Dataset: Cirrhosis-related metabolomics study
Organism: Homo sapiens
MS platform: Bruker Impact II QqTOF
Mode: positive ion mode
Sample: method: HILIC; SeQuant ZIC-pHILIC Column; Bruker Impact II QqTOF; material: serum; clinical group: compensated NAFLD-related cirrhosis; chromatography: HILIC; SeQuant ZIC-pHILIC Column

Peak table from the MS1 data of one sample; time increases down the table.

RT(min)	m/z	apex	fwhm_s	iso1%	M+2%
5.48	711.496	1.3e3	140	-	-
5.48	871.401	1.3e3	30	-	-
5.48	882.609	1.3e3	27	-	-
5.48	746.185	1.3e3	30	120	-
5.48	844.783	1.3e3	44	-	-
5.48	797.380	1.3e3	21	-	-
5.48	823.572	1.3e3	18	-	-
5.48	892.014	1.3e3	15	-	-
5.48	791.885	1.3e3	21	104	-
5.48	757.865	1.2e3	35	-	-
5.48	721.668	1.2e3	38	96	-
5.48	850.392	1.2e3	18	-	-
5.48	786.598	1.2e3	18	-	-
5.48	903.023	1.2e3	12	-	-
5.48	880.202	1.2e3	24	-	-
5.48	810.161	1.2e3	35	-	-
5.48	760.364	1.2e3	35	148	-
5.48	839.380	1.2e3	18	-	-
5.48	728.676	1.2e3	30	124	-
5.48	873.804	1.1e3	15	-	-
5.48	897.618	1.1e3	27	-	-
5.48	802.057	1.1e3	44	-	-
5.48	777.871	1.1e3	41	-	-
5.48	867.803	1.1e3	27	-	-
5.48	824.232	1.1e3	27	237	-
5.48	826.397	1.1e3	24	-	-
5.48	832.575	1.1e3	41	-	-
5.48	736.013	1.1e3	47	165	-
5.48	792.051	1.1e3	50	158	-
5.48	903.615	1.1e3	18	-	-
5.48	839.182	1.1e3	53	-	-
5.48	811.562	1.1e3	33	-	-
5.48	692.322	1.1e3	21	-	-
5.48	909.227	1.1e3	15	-	-
5.48	800.753	1.0e3	21	-	-
5.48	711.665	9.8e2	33	93	-
5.48	794.955	9.6e2	32	-	-
5.53	701.560	2.3e3	66	-	-
5.53	868.400	1.9e3	27	-	-
5.53	853.590	1.8e3	33	-	-
5.53	894.618	1.8e3	30	-	-
5.53	830.575	1.7e3	44	-	-
5.53	748.356	1.7e3	24	-	-
5.53	844.584	1.6e3	38	-	-
5.53	753.190	1.6e3	41	-	-
5.53	806.731	1.6e3	21	75	-
5.53	784.711	1.6e3	35	131	-
5.53	880.010	1.6e3	30	-	-
5.53	756.024	1.6e3	44	-	-
5.53	816.888	1.5e3	21	-	-
5.53	833.176	1.5e3	38	-	-
5.53	763.031	1.5e3	33	98	-
5.53	841.983	1.5e3	30	-	-
5.53	874.003	1.5e3	18	-	-
5.53	775.205	1.4e3	36	-	-
5.53	783.546	1.4e3	47	-	-
5.53	789.880	1.4e3	24	-	-
5.53	885.810	1.4e3	21	-	-
5.53	768.197	1.4e3	30	-	-
5.53	867.600	1.4e3	15	-	-
5.53	874.603	1.2e3	21	-	-
5.53	923.633	1.2e3	24	-	-
5.53	770.864	1.2e3	21	-	-
5.53	903.424	1.2e3	15	-	-
5.53	709.491	1.1e3	36	-	-
5.53	836.077	1.1e3	15	-	-
5.53	859.199	1.1e3	24	-	-
5.53	767.700	1.1e3	21	160	-
5.53	819.063	1.1e3	27	-	-
5.53	906.025	1.1e3	15	-	-
5.53	799.388	1.1e3	47	124	-
5.53	727.003	1.0e3	38	-	-
5.53	753.849	9.1e2	18	-	-
5.63	496.630	1.7e3	21	-	-
5.68	584.338	2.2e3	35	-	-
5.68	548.370	1.8e3	41	-	-
5.68	562.350	1.6e3	26	-	-
5.68	550.387	1.4e3	21	-	-
5.68	478.331	8.5e2	38	-	-
5.68	87.044	7.4e2	15	-	-
5.68	920.593	6.5e2	32	-	-
5.73	560.335	2.2e3	24	35	-
5.73	958.613	1.8e3	55	-	-
5.73	956.596	1.7e3	47	47	-
5.73	960.628	1.5e3	38	-	-
5.73	464.312	1.3e3	18	-	-
5.73	570.354	1.3e3	44	-	-
5.73	300.155	1.1e3	15	-	-
5.73	583.325	9.9e2	41	-	-
5.73	537.337	9.2e2	35	-	-
5.73	551.390	8.6e2	47	-	-
5.73	892.584	6.9e2	20	-	-
5.73	496.124	6.1e2	18	-	-
5.73	540.367	4.4e2	12	-	-
5.78	313.274	2.3e3	78	34	-
5.78	436.254	1.9e3	80	-	-
5.78	569.345	1.4e3	18	-	-
5.78	100.075	1.2e3	15	-	-
5.78	904.568	1.2e3	38	70	-
5.78	391.223	9.1e2	74	-	-
5.78	155.010	9.0e2	32	-	-
5.78	524.307	8.2e2	26	-	-
5.78	980.591	7.9e2	20	-	-
5.78	982.610	6.8e2	49	-	-
5.78	538.346	6.5e2	17	-	-
5.78	602.341	6.4e2	35	-	-
5.78	151.096	5.7e2	24	-	-
5.78	783.575	5.6e2	69	-	-
5.83	496.224	1.2e3	26	-	-
5.83	409.235	1.0e3	44	-	-
5.83	869.495	4.8e2	29	-	-
5.83	921.592	3.7e2	23	-	-
5.88	586.356	2.1e3	32	40	-
5.88	646.416	2.1e3	20	-	-
5.88	461.266	1.4e3	83	-	-
5.88	821.494	1.1e3	63	-	-
5.88	784.585	8.2e2	44	-	-
5.88	845.498	7.6e2	48	-	-
5.88	847.499	6.9e2	69	-	-
5.88	571.357	5.4e2	29	-	-
5.88	871.508	5.1e2	14	-	-
5.93	125.071	1.0e3	81	-	-
5.93	423.286	8.6e2	72	-	-
5.93	978.583	6.1e2	32	-	-
5.93	630.393	5.9e2	26	-	-
5.93	84.081	5.1e2	23	-	-
5.93	676.543	4.8e2	14	-	-
5.98	421.270	1.4e3	35	-	-
5.98	500.277	8.8e2	74	-	-
5.98	569.343	8.2e2	43	-	-
5.98	610.359	8.0e2	14	-	-
5.98	191.163	7.8e2	68	-	-
5.98	549.368	6.0e2	17	-	-
5.98	761.585	5.6e2	77	-	-
6.02	615.373	1.7e3	20	-	-
6.02	121.122	1.3e3	49	-	-
6.02	699.442	1.1e3	29	58	-
6.02	103.112	1.1e3	63	-	-
6.02	585.343	1.0e3	38	-	-
6.02	554.393	1.0e3	89	-	-
6.02	626.356	8.9e2	23	-	-
6.02	339.289	7.2e2	60	-	-
6.07	632.401	1.9e3	20	56	-
6.07	420.260	7.0e2	74	-	-
6.07	848.512	4.3e2	17	-	-
6.12	616.378	1.2e3	18	-	-
6.12	426.260	9.7e2	57	-	-
6.12	685.427	9.5e2	23	50	-
6.12	79.076	9.2e2	47	-	-
6.12	413.257	6.7e2	35	-	-
6.12	538.388	5.5e2	37	-	-
6.12	697.431	5.5e2	23	-	-
6.17	114.055	2.2e3	26	-	-
6.17	137.045	1.0e3	9	-	-
6.17	614.887	1.0e3	12	-	-
6.17	418.244	9.8e2	77	-	-
6.17	602.351	5.1e2	18	-	-
6.17	519.322	4.9e2	23	-	-
6.22	845.489	7.5e2	74	67	-
6.22	727.438	6.5e2	24	-	-
6.22	315.229	6.5e2	35	-	-
6.22	810.505	6.1e2	24	-	-
6.22	827.535	4.7e2	15	-	-
6.26	456.307	1.7e3	83	30	-
6.26	477.281	1.1e3	83	-	-
6.26	782.569	8.3e2	81	-	-
6.26	141.066	6.5e2	28	-	-
6.26	173.020	6.3e2	47	-	-
6.26	796.492	5.5e2	15	-	-
6.27	438.270	1.6e3	54	-	-
6.27	90.055	1.1e3	31	-	-
6.27	154.060	7.6e2	9	-	-
6.32	958.602	9.3e2	45	-	-
6.32	871.511	4.5e2	19	-	-
6.37	935.624	1.2e3	22	-	-
6.37	496.247	1.0e3	34	-	-
6.37	337.274	8.9e2	86	-	-
6.42	421.273	1.0e3	54	-	-
6.42	441.239	8.9e2	80	-	-
6.42	301.117	7.4e2	63	-	-
6.42	165.076	6.6e2	22	-	-
6.42	496.506	5.6e2	30	-	-
6.46	641.367	1.7e3	19	43	-
6.46	438.300	7.3e2	13	-	-
6.46	560.337	7.0e2	13	-	-
6.46	144.981	5.0e2	22	-	-
6.49	395.248	8.5e2	75	-	-
6.49	314.278	6.1e2	34	-	-
6.49	507.363	5.4e2	25	-	-
6.54	139.049	9.4e2	11	-	-
6.54	551.395	7.2e2	26	-	-
6.54	784.575	7.1e2	25	-	-
6.54	632.370	7.0e2	27	-	-
6.54	515.818	7.0e2	19	-	-
6.54	521.297	6.8e2	45	-	-
6.54	410.231	6.5e2	25	-	-
6.54	311.199	6.4e2	54	-	-
6.54	147.065	5.9e2	11	-	-
6.59	516.829	1.5e3	25	54	-
6.59	206.117	9.7e2	11	-	-
6.59	433.235	6.0e2	71	-	-
6.59	959.615	5.7e2	22	-	-
6.59	483.250	5.1e2	19	-	-
6.64	632.362	7.7e2	17	-	-
6.64	693.358	5.9e2	19	-	-
6.64	530.825	5.0e2	25	-	-
6.64	197.115	4.0e2	20	-	-
6.64	936.617	3.9e2	16	-	-
6.64	731.603	3.8e2	20	-	-
6.68	572.364	1.7e3	39	70	-
6.68	509.824	1.0e3	30	-	-
6.68	571.357	9.5e2	30	-	-
6.68	982.602	6.5e2	23	-	-
6.68	524.305	5.9e2	26	-	-
6.68	495.279	5.7e2	17	-	-
6.68	626.890	5.1e2	17	-	-
6.68	484.325	4.8e2	45	-	-
6.68	729.592	4.7e2	57	-	-
6.73	565.357	1.7e3	29	68	-
6.73	180.086	1.6e3	11	-	-
6.73	416.213	1.3e3	20	-	-
6.73	644.384	1.0e3	33	-	-
6.73	586.861	6.8e2	29	-	-
6.73	536.406	6.1e2	80	-	-
6.73	333.141	5.5e2	23	-	-
6.73	642.387	4.4e2	17	-	-
6.78	518.323	2.0e3	54	-	-
6.78	627.899	1.4e3	20	70	-
6.78	144.065	1.3e3	26	-	-
6.78	660.388	1.2e3	15	-	-
6.78	683.434	8.2e2	17	-	-
6.78	413.256	5.2e2	34	-	-
6.83	659.375	1.4e3	20	-	-
6.83	186.112	1.3e3	12	-	-
6.83	627.894	1.1e3	23	88	-
6.83	128.070	1.0e3	15	-	-
6.83	621.390	8.8e2	20	-	-
6.83	676.424	7.4e2	23	-	-
6.83	629.402	6.4e2	23	-	-
6.83	168.069	6.2e2	29	-	-
6.83	636.408	6.1e2	29	-	-
6.83	682.419	4.5e2	23	-	-
6.87	162.075	1.7e3	20	-	-
6.87	202.144	1.2e3	15	-	-
6.87	760.581	1.2e3	48	-	-
6.87	296.116	1.1e3	32	-	-
6.87	282.100	9.0e2	52	-	-
6.87	483.289	7.1e2	23	-	-
6.92	271.093	1.8e3	12	-	-
6.92	163.041	1.2e3	12	-	-
6.92	116.070	7.9e2	35	-	-
6.92	115.037	7.0e2	14	-	-
6.92	747.977	5.8e2	14	-	-
6.92	478.331	5.8e2	34	-	-
6.92	684.438	5.6e2	17	-	-
6.97	114.066	2.0e3	60	-	-
6.97	246.206	1.5e3	137	-	-
6.97	114.056	1.3e3	14	-	-
6.97	538.824	7.8e2	28	87	-
6.97	180.102	7.6e2	24	-	-
6.97	650.402	7.0e2	23	-	-
6.97	624.341	6.5e2	14	-	-
6.97	611.332	5.5e2	14	-	-
6.97	755.988	5.4e2	20	-	-
6.97	587.363	3.8e2	17	-	-
7.02	90.055	9.7e2	18	-	-
7.02	394.196	9.0e2	21	-	-
7.02	594.362	7.0e2	26	103	-
7.02	144.102	6.1e2	78	-	-
7.02	315.231	5.1e2	26	-	-
7.07	571.288	1.3e3	9	-	-
7.12	547.288	1.9e3	10	-	-
7.12	573.303	1.0e3	10	-	-
7.12	686.380	4.9e2	6	-	-
7.12	115.050	2.1e3	9	-	-
7.17	247.091	9.7e2	8	-	-
7.17	469.265	8.1e2	15	-	-
7.17	499.313	1.7e3	15	-	-
7.19	519.283	1.8e3	18	-	-
7.19	338.086	1.5e3	12	-	-
7.19	742.478	8.3e2	15	-	-
7.27	199.083	1.7e3	14	-	-
7.27	154.017	7.8e2	12	-	-
7.32	160.133	1.0e3	18	-	-
7.42	519.328	5.2e2	22	-	-
7.47	476.278	1.8e3	73	-	-
7.47	231.097	1.4e3	19	-	-
7.47	118.049	1.3e3	19	-	-
7.47	421.271	9.1e2	31	-	-
7.47	461.266	8.1e2	63	-	-
7.47	439.276	6.5e2	30	-	-
7.47	707.430	6.2e2	88	-	-
7.47	191.163	5.1e2	20	-	-
7.52	114.066	2.3e3	42	-	-
7.52	228.195	9.5e2	49	-	-
7.52	456.307	7.7e2	72	-	-
7.52	777.696	6.8e2	28	-	-
7.52	752.469	6.1e2	17	-	-
7.52	548.369	5.2e2	25	-	-
7.52	729.593	5.0e2	45	-	-
7.60	433.236	5.5e2	28	-	-
7.60	778.489	5.1e2	28	-	-
7.60	833.526	5.1e2	25	-	-
7.60	730.453	4.6e2	28	-	-
7.60	689.567	4.5e2	23	-	-
7.60	945.093	3.8e2	17	-	-
7.65	258.108	1.3e3	17	-	-
7.65	102.055	9.4e2	22	-	-
7.65	568.327	7.6e2	19	-	-
7.65	958.607	5.4e2	22	-	-
7.65	495.325	5.2e2	31	-	-
7.65	144.065	4.6e2	23	-	-
7.65	790.504	4.4e2	25	-	-
7.69	148.060	1.9e3	22	-	-
7.69	190.082	1.6e3	28	-	-
7.69	759.577	1.2e3	31	-	-
7.69	564.291	1.2e3	28	-	-
7.69	760.584	1.0e3	34	58	-
7.69	191.048	1.0e3	20	-	-
7.69	702.563	6.6e2	28	-	-
7.69	170.042	6.5e2	15	-	-
7.69	663.406	4.3e2	25	-	-
7.74	281.074	1.9e3	20	-	-
7.74	566.309	1.3e3	31	-	-
7.74	224.129	7.8e2	12	-	-
7.74	784.585	6.9e2	37	-	-
7.74	455.295	6.5e2	39	-	-
7.74	162.075	6.4e2	20	-	-
7.74	139.050	6.0e2	34	-	-
7.74	167.090	5.8e2	12	-	-
7.74	86.097	4.7e2	25	-	-
7.74	783.570	4.6e2	25	-	-
7.79	429.281	1.3e3	66	-	-
7.79	209.128	1.0e3	15	-	-
7.79	131.118	9.4e2	42	-	-
7.79	90.055	8.9e2	28	-	-
7.79	380.256	8.2e2	72	-	-
7.79	120.081	5.7e2	20	-	-
7.79	804.506	5.6e2	25	-	-
7.79	478.292	5.6e2	34	-	-
7.79	477.279	5.2e2	48	-	-
7.84	104.070	1.0e3	26	-	-
7.84	841.524	4.1e2	23	-	-
7.89	172.096	2.2e3	22	-	-
7.89	413.142	1.3e3	11	-	-
7.89	934.606	5.4e2	28	-	-
7.89	731.607	5.0e2	47	-	-
7.94	316.113	1.7e3	16	-	-
7.94	282.100	1.6e3	55	-	-
7.94	190.052	1.4e3	11	-	-
7.94	675.545	1.1e3	99	-	-
7.94	311.203	4.9e2	23	-	-
7.98	123.065	1.7e3	10	-	-
7.98	287.197	1.1e3	10	-	-
7.98	258.118	6.5e2	11	-	-
8.03	855.331	1.9e3	16	46	-
8.03	395.117	9.8e2	11	-	-
8.03	645.315	8.4e2	18	-	-
8.06	621.315	1.7e3	21	41	-
8.06	159.076	1.2e3	32	-	-
8.06	623.332	1.2e3	18	43	-
8.06	141.066	8.8e2	15	-	-
8.16	140.068	2.2e3	10	-	-
8.16	176.139	1.7e3	10	-	-
8.16	182.102	1.7e3	10	-	-
8.16	222.097	1.2e3	15	-	-
8.18	186.076	1.3e3	13	-	-
8.18	272.136	5.8e2	15	-	-
8.23	179.044	8.2e2	9	-	-
8.23	106.050	6.1e2	13	-	-
8.28	155.044	1.3e3	13	-	-
8.28	128.070	8.6e2	36	-	-
8.31	202.118	6.2e2	18	-	-
8.33	753.443	4.6e2	7	-	-
8.37	387.187	1.2e3	9	-	-
8.38	241.081	8.4e2	16	-	-
8.38	311.199	6.5e2	38	-	-
8.38	477.281	3.9e2	10	-	-
8.43	313.274	6.1e2	38	-	-
8.45	103.050	1.3e3	10	-	-
8.54	262.148	1.2e3	13	-	-
8.54	303.191	1.3e3	8	-	-
8.54	105.030	1.0e3	25	-	-
8.54	186.112	9.9e2	13	-	-
8.54	217.083	5.7e2	7	-	-
8.56	380.254	5.7e2	12	-	-
8.57	246.204	8.8e2	33	-	-
8.58	160.133	7.8e2	11	-	-
8.58	132.065	6.9e2	23	-	-
8.58	158.116	6.6e2	13	-	-
8.58	456.310	6.0e2	41	-	-
8.63	160.097	1.9e3	13	-	-
8.63	510.361	8.5e2	33	-	-
8.66	347.123	8.1e2	15	-	-
8.66	380.259	6.0e2	20	-	-
8.66	102.091	4.5e2	15	-	-
8.70	148.097	1.5e3	12	-	-
8.70	281.113	1.3e3	18	-	-
8.70	290.088	7.3e2	24	-	-
8.71	99.044	9.5e2	9	-	-
